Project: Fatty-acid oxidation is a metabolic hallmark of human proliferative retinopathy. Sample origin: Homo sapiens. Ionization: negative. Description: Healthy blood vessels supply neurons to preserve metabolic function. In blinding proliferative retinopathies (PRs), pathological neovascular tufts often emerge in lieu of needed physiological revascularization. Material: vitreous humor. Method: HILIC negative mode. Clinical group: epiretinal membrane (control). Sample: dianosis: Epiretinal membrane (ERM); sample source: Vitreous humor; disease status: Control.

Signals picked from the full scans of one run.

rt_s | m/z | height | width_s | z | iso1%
681 | 95.980 | 4.4e5 | 3 | - | -
682 | 95.980 | 4.5e5 | 2 | - | -
683 | 89.024 | 1.3e6 | 2 | - | -
684 | 76.970 | 1.8e6 | 2 | - | -
684 | 136.991 | 3.6e5 | 3 | - | -
684 | 199.378 | 1.6e5 | 2 | - | -
685 | 172.951 | 4.4e5 | 6 | - | -
685 | 95.980 | 5.2e5 | 12 | - | -
686 | 76.970 | 1.7e6 | 2 | - | -
686 | 120.022 | 2.7e5 | 7 | - | -
686 | 115.040 | 1.5e5 | 39 | - | -
687 | 89.024 | 1.2e6 | 2 | - | -
688 | 155.947 | 8.3e5 | 2 | - | -
688 | 172.950 | 4.2e5 | 10 | - | -
689 | 76.970 | 1.8e6 | 1 | - | -
689 | 89.024 | 1.1e6 | 3 | - | -
689 | 88.988 | 1.7e5 | 57 | - | -
689 | 155.947 | 8.2e5 | 3 | - | -
689 | 176.043 | 5.6e5 | 41 | - | -
690 | 156.944 | 5.5e5 | 7 | - | -
691 | 120.022 | 2.6e5 | 3 | - | -
692 | 155.947 | 8.9e5 | 3 | - | -
692 | 172.952 | 4.2e5 | 1 | - | -
693 | 76.970 | 1.8e6 | 1 | - | -
693 | 172.967 | 4.6e5 | 1 | - | -
693 | 89.024 | 1.1e6 | 2 | - | -
693 | 120.022 | 2.3e5 | 1 | - | -
694 | 76.970 | 1.7e6 | 1 | - | -
694 | 156.944 | 5.5e5 | 4 | - | -
695 | 115.004 | 2.0e5 | 48 | - | -
695 | 155.947 | 8.2e5 | 9 | - | -
695 | 95.980 | 4.7e5 | 1 | - | -
695 | 234.929 | 3.1e5 | 228 | - | -
696 | 89.024 | 1.2e6 | 4 | - | -
696 | 136.991 | 3.6e5 | 3 | - | -
696 | 172.951 | 4.3e5 | 6 | - | -
697 | 76.970 | 1.7e6 | 2 | - | -
698 | 95.980 | 4.8e5 | 3 | - | -
699 | 120.022 | 2.7e5 | 8 | - | -
700 | 172.950 | 4.3e5 | 7 | - | -
700 | 136.991 | 4.0e5 | 11 | - | -
702 | 156.001 | 2.7e5 | 119 | - | -
702 | 95.980 | 4.7e5 | 5 | - | -
702 | 164.012 | 1.7e5 | 8 | 2 | 25
703 | 156.944 | 5.6e5 | 15 | - | -
703 | 76.970 | 1.6e6 | 3 | - | -
703 | 89.024 | 1.2e6 | 7 | - | -
704 | 431.836 | 3.0e5 | 139 | - | -
705 | 155.947 | 7.6e5 | 1 | - | -
705 | 76.970 | 1.6e6 | 1 | - | -
706 | 293.891 | 1.2e6 | 194 | - | -
706 | 76.970 | 1.7e6 | 1 | - | -
706 | 311.902 | 1.3e6 | 184 | - | -
706 | 89.024 | 1.2e6 | 3 | - | -
706 | 336.899 | 3.3e5 | 158 | - | -
706 | 212.086 | 1.7e5 | 2 | - | -
706 | 155.947 | 8.7e5 | 10 | - | -
706 | 120.022 | 3.0e5 | 13 | - | -
707 | 234.922 | 1.7e6 | 259 | - | -
707 | 116.929 | 3.5e5 | 40 | - | -
707 | 365.556 | 5.2e5 | 184 | - | -
707 | 432.833 | 2.1e5 | 139 | - | -
708 | 89.024 | 1.1e6 | 2 | - | -
710 | 76.970 | 1.7e6 | 3 | - | -
710 | 95.980 | 4.9e5 | 7 | - | -
710 | 243.702 | 1.7e5 | 21 | - | -
710 | 295.888 | 1.6e5 | 85 | - | -
710 | 352.858 | 6.0e5 | 172 | - | -
710 | 172.952 | 3.4e5 | 1 | - | -
711 | 89.024 | 1.2e6 | 3 | - | -
711 | 156.001 | 2.6e5 | 44 | - | -
711 | 212.086 | 1.6e5 | 8 | - | -
712 | 286.912 | 3.0e5 | 117 | - | -
712 | 95.980 | 4.8e5 | 1 | - | -
712 | 210.932 | 2.1e5 | 122 | - | -
713 | 76.970 | 1.7e6 | 2 | - | -
713 | 212.084 | 1.6e5 | 6 | - | -
713 | 172.950 | 4.6e5 | 9 | - | -
713 | 390.965 | 3.0e5 | 168 | - | -
713 | 76.970 | 1.6e6 | 1 | - | -
714 | 136.991 | 3.9e5 | 17 | - | -
715 | 95.980 | 4.6e5 | 4 | - | -
715 | 155.947 | 7.8e5 | 6 | - | -
716 | 212.085 | 1.6e5 | 2 | - | -
717 | 76.970 | 1.7e6 | 4 | - | -
717 | 95.980 | 4.9e5 | 3 | - | -
717 | 89.024 | 1.1e6 | 2 | - | -
717 | 156.944 | 5.1e5 | 7 | - | -
718 | 273.387 | 2.3e5 | 3 | - | -
718 | 76.970 | 1.8e6 | 2 | - | -
718 | 120.022 | 2.9e5 | 10 | - | -
719 | 89.024 | 1.2e6 | 4 | - | -
721 | 235.921 | 2.1e5 | 225 | - | -
722 | 76.970 | 1.8e6 | 4 | - | -
722 | 187.046 | 8.9e5 | 12 | 2 | 29
722 | 172.950 | 4.3e5 | 6 | - | -
722 | 550.769 | 1.9e5 | 97 | - | -
722 | 353.858 | 1.6e5 | 140 | - | -
722 | 155.947 | 8.2e5 | 4 | - | -
722 | 208.935 | 4.2e5 | 227 | - | -
722 | 209.543 | 3.8e5 | 10 | - | -
722 | 294.889 | 8.4e5 | 193 | - | -
723 | 165.051 | 5.9e5 | 12 | - | -
724 | 209.041 | 1.4e6 | 12 | - | -
724 | 95.980 | 4.6e5 | 3 | - | -
725 | 76.970 | 1.6e6 | 5 | - | -
725 | 89.024 | 1.1e6 | 3 | - | -
726 | 212.085 | 1.6e5 | 11 | - | -
726 | 156.944 | 5.0e5 | 6 | - | -
726 | 412.825 | 2.4e5 | 152 | - | -
727 | 89.024 | 1.2e6 | 3 | - | -
728 | 172.950 | 3.9e5 | 5 | - | -
729 | 76.970 | 1.4e6 | 1 | - | -
729 | 155.947 | 7.3e5 | 2 | - | -
729 | 172.950 | 4.5e5 | 12 | - | -
730 | 89.024 | 1.1e6 | 2 | - | -
731 | 89.024 | 1.1e6 | 3 | - | -
732 | 136.991 | 3.9e5 | 13 | - | -
732 | 120.022 | 2.9e5 | 17 | - | -
732 | 448.847 | 2.3e5 | 129 | - | -
732 | 76.970 | 1.6e6 | 1 | - | -
732 | 243.034 | 1.3e6 | 197 | - | -
732 | 155.947 | 8.0e5 | 3 | - | -
732 | 371.869 | 7.8e5 | 168 | - | -
732 | 156.944 | 5.2e5 | 29 | - | -
732 | 172.952 | 3.7e5 | 4 | - | -
732 | 212.086 | 1.5e5 | 5 | - | -
732 | 214.042 | 2.0e5 | 3 | - | -
733 | 95.980 | 4.3e5 | 3 | - | -
733 | 331.998 | 1.5e5 | 76 | - | -
734 | 95.980 | 4.8e5 | 2 | - | -
734 | 155.947 | 8.4e5 | 2 | - | -
735 | 89.024 | 1.1e6 | 2 | - | -
736 | 89.024 | 1.1e6 | 1 | - | -
737 | 89.024 | 1.1e6 | 5 | - | -
737 | 172.951 | 4.1e5 | 7 | - | -
737 | 212.067 | 1.5e5 | 8 | - | -
738 | 176.043 | 5.3e5 | 11 | - | -
738 | 76.970 | 1.6e6 | 4 | - | -
738 | 155.947 | 8.2e5 | 7 | - | -
739 | 95.980 | 4.3e5 | 6 | - | -
742 | 89.024 | 1.0e6 | 1 | - | -
742 | 372.866 | 5.6e5 | 157 | - | -
742 | 95.980 | 4.9e5 | 1 | - | -
742 | 116.929 | 3.4e5 | 10 | - | -
743 | 76.970 | 1.7e6 | 6 | - | -
743 | 508.813 | 3.0e5 | 140 | - | -
743 | 172.950 | 4.4e5 | 9 | - | -
743 | 212.065 | 1.7e5 | 22 | - | -
744 | 89.024 | 1.1e6 | 3 | - | -
744 | 95.980 | 4.5e5 | 2 | - | -
744 | 136.991 | 4.0e5 | 14 | - | -
746 | 312.899 | 8.5e5 | 186 | - | -
746 | 155.947 | 7.7e5 | 4 | - | -
746 | 120.022 | 2.9e5 | 5 | - | -
746 | 95.980 | 4.7e5 | 2 | - | -
748 | 89.024 | 1.1e6 | 3 | - | -
749 | 95.980 | 4.4e5 | 6 | - | -
749 | 365.055 | 1.2e6 | 195 | - | -
749 | 430.836 | 8.3e5 | 157 | - | -
749 | 172.951 | 3.9e5 | 8 | - | -
749 | 212.085 | 1.6e5 | 8 | - | -
750 | 76.970 | 1.6e6 | 2 | - | -
750 | 172.951 | 4.6e5 | 6 | - | -
751 | 116.929 | 2.8e5 | 2 | - | -
752 | 76.970 | 1.4e6 | 2 | - | -
753 | 490.802 | 2.3e5 | 94 | - | -
753 | 187.548 | 2.4e5 | 12 | - | -
754 | 116.929 | 3.1e5 | 5 | - | -
754 | 76.970 | 1.6e6 | 2 | - | -
754 | 121.030 | 2.4e5 | 65 | - | -
755 | 89.024 | 1.1e6 | 1 | - | -
755 | 165.051 | 6.3e5 | 12 | - | -
755 | 120.022 | 2.8e5 | 5 | - | -
756 | 209.041 | 1.4e6 | 14 | 2 | 24
756 | 89.024 | 1.1e6 | 2 | - | -
756 | 165.553 | 1.5e5 | 6 | - | -
756 | 172.968 | 3.6e5 | 3 | - | -
757 | 120.022 | 2.3e5 | 1 | - | -
757 | 95.980 | 4.7e5 | 6 | - | -
758 | 76.970 | 1.6e6 | 3 | - | -
758 | 89.024 | 1.1e6 | 2 | - | -
758 | 199.378 | 1.7e5 | 3 | - | -
758 | 187.046 | 9.6e5 | 16 | - | -
759 | 155.947 | 7.3e5 | 6 | - | -
759 | 120.022 | 3.0e5 | 6 | - | -
759 | 76.970 | 1.6e6 | 2 | - | -
759 | 156.999 | 2.0e5 | 86 | - | -
760 | 95.980 | 4.2e5 | 3 | - | -
760 | 172.951 | 3.8e5 | 4 | - | -
761 | 172.951 | 3.4e5 | 3 | - | -
762 | 89.024 | 1.0e6 | 2 | - | -
763 | 76.970 | 1.4e6 | 2 | - | -
763 | 116.929 | 2.9e5 | 31 | - | -
763 | 89.024 | 1.2e6 | 2 | - | -
764 | 155.947 | 7.3e5 | 4 | - | -
764 | 156.944 | 5.3e5 | 35 | - | -
764 | 95.980 | 4.8e5 | 3 | - | -
764 | 136.991 | 4.1e5 | 3 | - | -
764 | 243.702 | 1.9e5 | 27 | 3 | 24
